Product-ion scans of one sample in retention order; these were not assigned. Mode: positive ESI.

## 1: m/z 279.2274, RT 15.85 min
> 50 %: 67.055 81.070 95.086
20–50 %: 109.100
5–20 %: 69.068 79.055 82.072 83.084 93.072 96.088 107.084 121.100 123.118 137.130

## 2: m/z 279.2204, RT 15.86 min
> 50 %: 67.054 81.070 95.086
5–20 %: 69.071 79.055 83.085 93.072 96.089 107.085 109.102 119.085 121.100 135.120 137.133

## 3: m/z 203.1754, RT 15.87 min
> 50 %: 69.069 81.070 93.071 95.086 107.086 109.102 121.101
20–50 %: 67.054 79.055 91.055 105.071 123.116 135.117 149.134

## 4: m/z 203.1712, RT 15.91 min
> 50 %: 69.069 81.070 93.070 95.086 107.086 109.102
20–50 %: 67.055 79.054 91.056 105.071 121.102 123.117 135.117 149.134

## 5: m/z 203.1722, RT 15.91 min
> 50 %: 81.071 93.070 95.085 107.086 109.101 121.102
20–50 %: 67.056 69.070 79.053 91.054 105.071 119.085 135.118 149.135

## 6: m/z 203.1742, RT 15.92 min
> 50 %: 67.054 69.070 81.071 93.071 95.086 105.071 107.086 109.102 121.102
20–50 %: 79.054 91.055 119.084 123.116 135.118

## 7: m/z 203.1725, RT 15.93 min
> 50 %: 81.070 93.071 95.086 107.085 109.101
20–50 %: 69.070 79.054 91.054 105.070 119.086 121.102 135.118 147.116 149.133

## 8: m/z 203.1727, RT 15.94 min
> 50 %: 81.070 93.070 95.086 105.069 107.086 109.101
20–50 %: 67.054 69.071 79.055 91.055 121.100 135.116 147.117 149.133

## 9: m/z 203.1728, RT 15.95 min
> 50 %: 69.070 81.070 91.056 93.070 95.086 105.070 107.086 109.101 119.086 121.102
20–50 %: 67.054 135.117 147.117 149.132

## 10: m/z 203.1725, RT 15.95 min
> 50 %: 81.069 91.055 93.071 95.086 105.070 107.086 109.103
20–50 %: 67.054 69.070 119.087 121.102 133.101 135.117 147.117

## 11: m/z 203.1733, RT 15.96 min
> 50 %: 81.070 91.055 93.070 95.087 105.070 107.086 109.102 119.085 121.103 147.117
20–50 %: 67.055 69.070 79.055 133.101

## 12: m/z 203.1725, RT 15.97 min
> 50 %: 81.071 93.070 95.086 105.070 107.086 109.102 119.086 147.118
20–50 %: 67.055 69.071 79.053 91.055 121.101 133.102

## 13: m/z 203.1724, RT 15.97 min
> 50 %: 81.069 91.055 93.070 95.085 105.071 107.086 109.102 119.086 121.102 147.117
20–50 %: 67.055 69.070 79.055 133.102

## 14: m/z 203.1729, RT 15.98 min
> 50 %: 91.055 93.070 95.085 105.071 107.085 109.103 119.086 147.118
20–50 %: 67.054 69.070 79.054 81.071 121.103 133.103

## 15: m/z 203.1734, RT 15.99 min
> 50 %: 81.070 91.054 93.071 95.087 105.070 107.086 109.101 119.086 121.101 147.118
20–50 %: 67.054 69.070 79.054 133.101

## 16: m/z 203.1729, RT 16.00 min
> 50 %: 91.054 95.085 105.070 107.086 119.086 147.117
20–50 %: 67.054 69.070 79.055 81.070 93.071 109.102 121.100 133.102

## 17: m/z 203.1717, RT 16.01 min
> 50 %: 81.070 91.055 93.071 95.086 105.070 107.086 109.101 119.086 147.116
20–50 %: 67.054 69.071 79.055 121.101 133.102

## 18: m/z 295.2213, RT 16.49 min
> 50 %: 67.055 81.034 81.070 93.071 95.050 107.087 151.111
20–50 %: 69.072 79.054 83.048 91.053 95.086 109.100 133.100

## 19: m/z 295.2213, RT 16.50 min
> 50 %: 67.054 81.034 81.071 151.113
20–50 %: 69.070 79.055 83.047 91.056 93.071 95.048 95.085 105.070 107.086 109.101

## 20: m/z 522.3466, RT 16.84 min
> 50 %: 104.107 184.075
20–50 %: 522.354
5–20 %: 105.108 504.336
≤ 5 %: 86.097 147.118 185.081 185.117 221.144 253.183 258.119 339.282 505.346

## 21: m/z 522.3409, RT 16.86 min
> 50 %: 104.107 184.073
5–20 %: 504.370
≤ 5 %: 71.073 86.096 185.082 235.178 236.217 253.173 258.100 505.343

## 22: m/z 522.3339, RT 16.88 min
> 50 %: 104.107 184.073
5–20 %: 86.095 105.110
≤ 5 %: 125.000 185.075 199.198 253.176 258.116 504.351

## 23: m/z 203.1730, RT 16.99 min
> 50 %: 81.070 95.085 105.070 107.086 109.102 119.086 147.117
20–50 %: 67.054 91.055 93.071 121.103 133.102 161.133
5–20 %: 79.056

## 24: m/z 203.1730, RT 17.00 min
> 50 %: 93.071 95.086 105.071 107.086 119.086 147.119
20–50 %: 67.056 79.054 81.069 91.056 109.102 121.099 133.102 161.133

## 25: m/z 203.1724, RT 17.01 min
> 50 %: 95.086 105.070 107.086 119.086
20–50 %: 67.055 81.071 91.055 93.071 109.102 121.102 133.101 147.118 161.133
5–20 %: 79.054

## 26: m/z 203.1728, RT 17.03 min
> 50 %: 95.086 105.070 119.087 147.118
20–50 %: 67.055 79.055 81.070 91.055 93.071 107.086 109.102 121.101 133.102 161.133

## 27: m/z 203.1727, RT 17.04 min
> 50 %: 81.070 93.071 95.086 105.070 107.086 119.086 147.118
20–50 %: 67.055 79.055 91.055 109.101 121.102 133.103 161.134

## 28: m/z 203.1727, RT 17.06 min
> 50 %: 93.070 95.086 105.070 119.086 147.117
20–50 %: 67.054 81.071 91.054 107.086 109.102 121.102 133.102 161.135
5–20 %: 79.054

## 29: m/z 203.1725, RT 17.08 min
> 50 %: 81.070 91.055 93.070 95.086 105.070 107.086 109.102 119.086 147.118
20–50 %: 67.054 79.054 121.101 133.101 161.135

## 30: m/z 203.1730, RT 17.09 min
> 50 %: 91.055 93.070 95.086 105.071 107.086 119.086 147.117
20–50 %: 67.054 79.054 81.070 109.102 121.101 133.101 161.133

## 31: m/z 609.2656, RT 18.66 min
> 50 %: 609.271
5–20 %: 123.127

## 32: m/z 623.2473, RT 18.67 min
> 50 %: 623.254
20–50 %: 605.249
5–20 %: 175.149 545.221 564.311 573.207 606.242

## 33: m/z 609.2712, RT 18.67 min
> 50 %: 609.272
5–20 %: 532.479

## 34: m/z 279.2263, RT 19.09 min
> 50 %: 67.055 81.070 95.087
20–50 %: 109.100 123.115
5–20 %: 65.039 69.071 79.056 82.073 91.055 93.070 110.105 121.101 137.132

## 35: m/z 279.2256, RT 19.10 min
> 50 %: 67.055 81.070 95.085
20–50 %: 109.101
5–20 %: 68.058 79.054 82.072 83.085 93.067 97.098 107.084 121.098 123.119 135.115

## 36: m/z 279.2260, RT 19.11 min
> 50 %: 67.055 81.070 95.086 109.102
20–50 %: 123.118
5–20 %: 68.058 69.069 79.054 93.073 96.086 107.088 121.100 149.132 187.153

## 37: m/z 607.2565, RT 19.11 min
> 50 %: 607.259
5–20 %: 579.254
≤ 5 %: 290.125

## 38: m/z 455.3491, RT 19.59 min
> 50 %: 233.154 437.345
20–50 %: 123.118 149.135 234.160
5–20 %: 95.084 109.105 151.075 179.144 199.144 215.150 419.335 419.389 438.347

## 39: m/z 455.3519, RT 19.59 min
> 50 %: 233.156
20–50 %: 234.157 437.341
5–20 %: 95.087 123.118 149.132 151.085 159.116 179.143 205.200 215.151 419.328 420.335 438.344

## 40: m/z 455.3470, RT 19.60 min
> 50 %: 233.155
20–50 %: 234.157 437.344
5–20 %: 123.116 149.131 151.073 161.133 179.144 205.161 205.201 215.144 259.238 419.338 438.360

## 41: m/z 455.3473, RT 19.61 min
> 50 %: 233.154
20–50 %: 437.342
5–20 %: 95.087 109.101 123.117 149.140 150.137 197.136 215.146 234.160 419.330 419.401 438.348 439.361

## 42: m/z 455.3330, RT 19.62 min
> 50 %: 233.154
20–50 %: 215.147 437.336
5–20 %: 81.073 109.099 119.091 123.040 123.113 149.130 233.227 234.159 340.263 419.333 438.333

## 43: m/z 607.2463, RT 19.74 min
> 50 %: 607.255
5–20 %: 547.225 548.245
≤ 5 %: 605.204

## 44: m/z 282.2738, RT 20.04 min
> 50 %: 69.070 83.087 97.103
20–50 %: 71.086 81.068 86.060 93.069 95.087 100.076 107.086 111.081 111.117 114.093 121.101

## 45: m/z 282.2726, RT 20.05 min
> 50 %: 69.070 83.085 97.101
20–50 %: 81.071 93.072 95.085 97.065 100.077 111.115 114.092 135.115
5–20 %: 71.084 85.100 109.101

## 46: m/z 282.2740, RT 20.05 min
> 50 %: 69.069 83.085 95.085 97.102 100.077
20–50 %: 71.087 81.071 86.062 93.071 97.066 111.081 111.117 114.093 121.099

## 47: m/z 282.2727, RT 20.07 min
> 50 %: 69.069 83.086
20–50 %: 71.086 81.070 95.085 97.065 97.104 100.077 107.085 111.117 114.093
5–20 %: 67.055 121.102 135.117

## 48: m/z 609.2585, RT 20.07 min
> 50 %: 609.273
5–20 %: 609.472

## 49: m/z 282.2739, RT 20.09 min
> 50 %: 69.070 83.085
20–50 %: 71.085 81.072 93.072 95.087 97.101 100.077 114.091 121.100 135.115
5–20 %: 97.065 111.080 111.116

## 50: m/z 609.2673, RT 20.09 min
> 50 %: 609.273
5–20 %: 591.263
≤ 5 %: 516.942 523.185 550.218 577.233 577.281 591.386 592.270

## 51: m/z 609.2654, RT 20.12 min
> 50 %: 609.270
5–20 %: 591.253
≤ 5 %: 161.130 234.089 549.330 550.252 559.236 563.257 577.243 591.354 592.267 592.379

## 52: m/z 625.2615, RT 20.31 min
> 50 %: 625.270
5–20 %: 539.265 565.247
≤ 5 %: 195.130 466.246 487.422 538.243 608.250

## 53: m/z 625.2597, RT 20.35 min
> 50 %: 538.243 538.289 539.245 565.257 581.287
20–50 %: 465.232 539.356 566.238 582.290 607.244 608.253

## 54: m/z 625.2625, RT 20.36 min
> 50 %: 625.267
5–20 %: 538.273
≤ 5 %: 107.095 388.258 539.255 565.235 597.054

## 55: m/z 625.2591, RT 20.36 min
> 50 %: 625.265
5–20 %: 538.259 565.246 566.244
≤ 5 %: 155.076 539.265 581.279

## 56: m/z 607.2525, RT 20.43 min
> 50 %: 607.256
5–20 %: 547.242

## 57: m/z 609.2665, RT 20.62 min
> 50 %: 609.273
5–20 %: 591.256
≤ 5 %: 243.233 299.210 515.301 591.357 592.272

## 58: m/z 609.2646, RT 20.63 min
> 50 %: 609.273
5–20 %: 591.258
≤ 5 %: 184.113 318.210 531.213 531.271 559.246 559.544 577.353 592.270 593.238

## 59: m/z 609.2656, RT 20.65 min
> 50 %: 609.272
5–20 %: 591.268
≤ 5 %: 339.224 531.240 532.229 533.290 550.272 559.237 560.253 577.247 592.260 593.258

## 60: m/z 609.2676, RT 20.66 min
> 50 %: 609.270
5–20 %: 591.259
≤ 5 %: 531.244 532.253 549.242 550.245 559.244 592.259 593.256

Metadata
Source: Eremophila paisleyi
Mass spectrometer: micrOTOF-Q II
Study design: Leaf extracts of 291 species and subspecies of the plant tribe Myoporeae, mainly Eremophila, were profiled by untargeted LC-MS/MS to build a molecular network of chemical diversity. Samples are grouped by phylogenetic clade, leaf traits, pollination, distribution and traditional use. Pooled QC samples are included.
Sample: phylogenetic clade: h; material: leaf extract; setting: eremean
Data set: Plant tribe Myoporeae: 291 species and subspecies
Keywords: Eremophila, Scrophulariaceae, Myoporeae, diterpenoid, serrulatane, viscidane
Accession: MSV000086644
